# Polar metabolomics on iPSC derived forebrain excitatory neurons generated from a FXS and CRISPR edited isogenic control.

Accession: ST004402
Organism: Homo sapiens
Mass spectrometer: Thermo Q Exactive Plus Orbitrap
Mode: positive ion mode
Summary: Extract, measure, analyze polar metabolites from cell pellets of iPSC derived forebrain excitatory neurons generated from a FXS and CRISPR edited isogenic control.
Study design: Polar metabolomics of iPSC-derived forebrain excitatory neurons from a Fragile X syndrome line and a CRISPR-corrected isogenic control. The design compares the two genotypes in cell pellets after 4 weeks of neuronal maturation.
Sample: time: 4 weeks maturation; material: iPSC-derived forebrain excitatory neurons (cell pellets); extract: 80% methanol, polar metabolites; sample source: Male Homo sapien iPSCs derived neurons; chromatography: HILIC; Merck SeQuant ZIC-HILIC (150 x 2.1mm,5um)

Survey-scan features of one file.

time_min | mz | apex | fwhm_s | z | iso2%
12.73 | 360.032 | 4.1e4 | 9 | - | -
12.73 | 240.050 | 2.6e4 | 7 | - | -
12.73 | 267.173 | 2.4e4 | 9 | - | -
12.73 | 226.086 | 2.4e4 | 22 | - | -
12.73 | 209.075 | 2.3e4 | 15 | - | -
12.73 | 137.107 | 2.2e4 | 29 | - | -
12.75 | 129.102 | 1.8e5 | 28 | - | -
12.75 | 366.040 | 1.5e5 | 16 | - | -
12.75 | 250.051 | 1.3e5 | 33 | - | -
12.75 | 156.042 | 8.1e4 | 52 | - | -
12.75 | 276.071 | 7.8e4 | 12 | - | -
12.75 | 388.022 | 3.0e4 | 16 | - | -
12.75 | 401.050 | 2.9e4 | 10 | - | -
12.75 | 458.000 | 2.8e4 | 7 | - | -
12.78 | 96.081 | 2.8e5 | 49 | - | -
12.78 | 385.072 | 3.0e4 | 12 | - | -
12.78 | 168.077 | 2.3e4 | 20 | - | -
12.80 | 267.059 | 3.6e4 | 20 | - | -
12.80 | 242.175 | 2.5e4 | 23 | - | -
12.80 | 88.073 | 2.2e4 | 15 | - | -
12.80 | 148.110 | 2.2e4 | 9 | - | -
12.80 | 163.098 | 2.1e4 | 26 | - | -
12.83 | 191.077 | 7.2e4 | 22 | - | -
12.83 | 235.080 | 2.9e4 | 42 | - | -
12.83 | 87.045 | 2.6e4 | 42 | - | -
12.83 | 286.237 | 2.6e4 | 123 | - | -
12.83 | 200.201 | 2.3e4 | 10 | - | -
12.83 | 234.149 | 2.1e4 | 17 | - | -
12.85 | 95.061 | 4.1e5 | 15 | - | -
12.85 | 86.097 | 3.7e5 | 60 | - | -
12.85 | 182.085 | 3.7e4 | 45 | - | -
12.85 | 238.952 | 1.9e4 | 9 | - | -
12.87 | 138.074 | 1.1e5 | 28 | - | -
12.87 | 124.041 | 9.1e4 | 33 | - | -
12.87 | 120.091 | 5.3e4 | 144 | - | -
12.87 | 140.997 | 2.7e4 | 15 | - | -
12.87 | 238.898 | 2.7e4 | 9 | - | -
12.87 | 106.053 | 2.6e4 | 9 | - | -
12.87 | 133.105 | 2.4e4 | 97 | - | -
12.90 | 714.642 | 9.1e4 | 7 | - | -
12.90 | 714.558 | 5.6e4 | 15 | - | -
12.92 | 238.144 | 2.9e4 | 25 | - | -
12.92 | 228.171 | 1.7e4 | 13 | - | -
12.92 | 297.242 | 1.7e4 | 12 | - | -
12.95 | 779.607 | 5.3e4 | 17 | - | -
12.95 | 88.079 | 2.5e4 | 10 | - | -
12.95 | 183.102 | 1.8e4 | 7 | - | -
12.97 | 70.066 | 2.4e5 | 10 | - | -
12.97 | 779.699 | 4.3e4 | 28 | - | -
12.97 | 126.128 | 2.5e4 | 29 | - | -
12.97 | 529.985 | 1.9e4 | 12 | - | -
12.99 | 95.061 | 4.4e5 | 10 | - | -
12.99 | 83.061 | 2.7e5 | 167 | - | -
12.99 | 714.808 | 3.9e4 | 16 | - | -
12.99 | 376.848 | 2.8e4 | 65 | - | -
12.99 | 100.025 | 2.2e4 | 30 | - | -
12.99 | 196.170 | 2.2e4 | 17 | - | -
13.02 | 118.082 | 7.3e4 | 45 | - | -
13.02 | 197.128 | 2.7e4 | 23 | - | -
13.02 | 285.181 | 2.2e4 | 17 | - | -
13.04 | 118.082 | 7.0e4 | 29 | - | -
13.04 | 299.949 | 2.4e4 | 33 | - | -
13.04 | 160.116 | 2.4e4 | 13 | - | -
13.04 | 199.108 | 1.7e4 | 9 | - | -
13.07 | 100.112 | 4.3e5 | 45 | - | -
13.07 | 714.892 | 6.1e4 | 4 | - | -
13.07 | 140.070 | 2.8e4 | 29 | - | -
13.07 | 128.144 | 2.6e4 | 10 | - | -
13.07 | 187.108 | 2.5e4 | 139 | - | -
13.07 | 172.146 | 2.3e4 | 46 | - | -
13.09 | 115.123 | 2.5e5 | 42 | - | -
13.09 | 166.098 | 3.1e4 | 74 | - | -
13.09 | 283.165 | 3.0e4 | 166 | - | -
13.09 | 180.138 | 2.2e4 | 13 | - | -
13.09 | 155.982 | 2.0e4 | 9 | - | -
13.12 | 259.957 | 3.5e4 | 20 | - | -
13.12 | 714.975 | 3.4e4 | 17 | - | -
13.12 | 83.050 | 1.9e4 | 23 | - | -
13.12 | 188.107 | 1.9e4 | 15 | - | -
13.14 | 175.110 | 7.6e4 | 17 | - | -
13.14 | 179.154 | 4.3e4 | 102 | - | -
13.14 | 131.082 | 2.5e4 | 78 | - | -
13.16 | 179.118 | 2.5e4 | 29 | - | -
13.16 | 129.070 | 1.9e4 | 20 | - | -
13.19 | 190.134 | 2.7e4 | 10 | - | -
13.19 | 192.102 | 2.1e4 | 26 | - | -
13.21 | 219.083 | 4.4e4 | 25 | - | -
13.21 | 179.090 | 3.1e4 | 16 | - | -
13.21 | 183.102 | 1.9e4 | 10 | - | -
13.21 | 198.080 | 1.8e4 | 28 | - | -
13.24 | 70.066 | 2.6e5 | 13 | - | -
13.24 | 158.092 | 2.0e5 | 25 | - | -
13.24 | 219.109 | 1.1e5 | 20 | - | -
13.24 | 118.074 | 3.5e4 | 25 | - | -
13.24 | 182.085 | 3.4e4 | 17 | - | -
13.24 | 118.099 | 2.9e4 | 32 | - | -
13.24 | 209.165 | 2.7e4 | 16 | - | -
13.24 | 340.884 | 2.6e4 | 70 | - | -
13.24 | 133.097 | 2.5e4 | 46 | - | -
13.24 | 242.999 | 2.1e4 | 13 | - | -
13.24 | 116.002 | 1.9e4 | 7 | - | -
13.24 | 326.280 | 1.9e4 | 13 | - | -
13.26 | 100.112 | 4.0e5 | 13 | - | -
13.26 | 130.098 | 2.3e5 | 26 | - | -
13.26 | 197.101 | 1.8e5 | 23 | - | -
13.26 | 386.206 | 9.6e4 | 19 | - | -
13.26 | 113.060 | 2.4e4 | 67 | - | -
13.26 | 195.138 | 2.0e4 | 30 | - | -
13.28 | 95.061 | 4.1e5 | 22 | - | -
13.28 | 176.116 | 2.4e5 | 25 | - | -
13.28 | 103.956 | 6.5e4 | 97 | - | -
13.28 | 233.915 | 5.6e4 | 87 | - | -
13.28 | 157.108 | 4.8e4 | 23 | - | -
13.28 | 221.074 | 3.6e4 | 143 | - | -
13.28 | 373.911 | 2.8e4 | 33 | - | -
13.28 | 155.107 | 2.4e4 | 17 | - | -
13.31 | 175.127 | 1.0e5 | 23 | - | -
13.31 | 317.060 | 4.3e4 | 22 | - | -
13.31 | 114.103 | 2.9e4 | 17 | - | -
13.31 | 290.269 | 2.1e4 | 17 | - | -
13.33 | 70.066 | 2.9e5 | 10 | 1 | -
13.33 | 145.986 | 9.5e4 | 112 | - | -
13.33 | 177.123 | 6.0e4 | 19 | - | -
13.33 | 235.913 | 5.5e4 | 74 | - | -
13.33 | 147.984 | 4.8e4 | 97 | - | -
13.33 | 213.123 | 3.0e4 | 15 | - | -
13.33 | 234.149 | 2.7e4 | 26 | - | -
13.33 | 104.037 | 2.5e4 | 26 | - | -
13.33 | 84.056 | 2.2e4 | 20 | - | -
13.36 | 98.985 | 2.2e4 | 23 | - | -
13.38 | 147.065 | 3.1e4 | 97 | - | -
13.38 | 256.890 | 2.6e4 | 15 | - | -
13.38 | 159.100 | 2.4e4 | 121 | - | -
13.38 | 166.097 | 2.3e4 | 19 | - | -
13.41 | 100.112 | 4.1e5 | 12 | - | -
13.41 | 74.103 | 3.8e4 | 16 | - | -
13.41 | 229.166 | 3.1e4 | 36 | - | -
13.41 | 140.021 | 2.9e4 | 49 | - | -
13.41 | 226.904 | 2.9e4 | 61 | - | -
13.41 | 213.215 | 2.3e4 | 26 | - | -
13.41 | 251.200 | 2.1e4 | 13 | - | -
13.41 | 150.128 | 1.8e4 | 10 | - | -
13.43 | 124.041 | 9.9e4 | 26 | - | -
13.43 | 373.322 | 2.8e4 | 17 | - | -
13.43 | 203.107 | 2.2e4 | 38 | - | -
13.43 | 229.235 | 2.0e4 | 26 | - | -
13.43 | 382.853 | 2.0e4 | 23 | - | -
13.45 | 118.091 | 6.5e4 | 46 | - | -
13.45 | 105.954 | 3.5e4 | 91 | - | -
13.45 | 236.995 | 3.3e4 | 83 | - | -
13.45 | 87.100 | 2.7e4 | 44 | - | -
13.48 | 95.061 | 3.8e5 | 9 | - | -
13.48 | 319.898 | 4.6e4 | 125 | - | -
13.48 | 164.107 | 2.6e4 | 29 | - | -
13.48 | 146.165 | 2.0e4 | 22 | - | -
13.48 | 480.830 | 1.9e4 | 13 | - | -
13.50 | 299.949 | 3.1e4 | 113 | - | -
13.50 | 184.133 | 1.7e4 | 12 | - | -
13.53 | 70.066 | 2.7e5 | 13 | - | -
13.53 | 303.921 | 5.7e4 | 123 | - | -
13.53 | 183.168 | 3.3e4 | 61 | - | -
13.53 | 173.129 | 2.2e4 | 26 | - | -
13.53 | 133.086 | 2.0e4 | 9 | - | -
13.55 | 149.013 | 3.3e4 | 86 | - | -
13.55 | 130.050 | 3.0e4 | 90 | - | -
13.55 | 110.097 | 1.9e4 | 16 | - | -
13.58 | 87.045 | 2.4e4 | 12 | - | -
13.58 | 146.154 | 2.4e4 | 26 | - | -
13.58 | 142.026 | 2.1e4 | 9 | - | -
13.60 | 211.200 | 3.6e4 | 54 | - | -
13.60 | 322.873 | 3.3e4 | 74 | - | -
13.60 | 160.133 | 2.9e4 | 142 | - | -
13.60 | 221.186 | 2.7e4 | 19 | - | -
13.60 | 142.052 | 2.7e4 | 44 | - | -
13.60 | 398.830 | 2.4e4 | 12 | - | -
13.60 | 196.133 | 2.0e4 | 19 | - | -
13.60 | 267.173 | 2.0e4 | 10 | - | -
13.62 | 95.061 | 4.0e5 | 26 | - | -
13.62 | 120.091 | 3.8e4 | 25 | - | -
13.62 | 227.102 | 2.3e4 | 36 | - | -
13.62 | 158.137 | 2.2e4 | 23 | - | -
13.62 | 260.011 | 2.0e4 | 32 | - | -
13.62 | 382.853 | 1.9e4 | 10 | - | -
13.65 | 110.072 | 1.9e5 | 61 | - | -
13.65 | 118.082 | 6.3e4 | 25 | - | -
13.65 | 209.165 | 2.0e4 | 25 | - | -
13.65 | 126.128 | 1.7e4 | 10 | - | -
13.67 | 278.202 | 2.4e4 | 26 | - | -
13.70 | 257.930 | 3.6e4 | 115 | - | -
13.70 | 186.149 | 2.6e4 | 13 | - | -
13.70 | 212.164 | 2.5e4 | 12 | - | -
13.70 | 146.165 | 2.5e4 | 10 | - | -
13.70 | 83.050 | 2.5e4 | 12 | - | -
13.70 | 140.069 | 2.3e4 | 22 | - | -
13.70 | 195.113 | 1.7e4 | 12 | - | -
13.72 | 97.992 | 3.2e5 | 229 | - | -
13.72 | 237.955 | 3.1e4 | 122 | - | -
13.72 | 238.144 | 2.0e4 | 10 | - | -
13.74 | 124.041 | 1.0e5 | 46 | - | -
13.74 | 143.048 | 3.0e4 | 126 | - | -
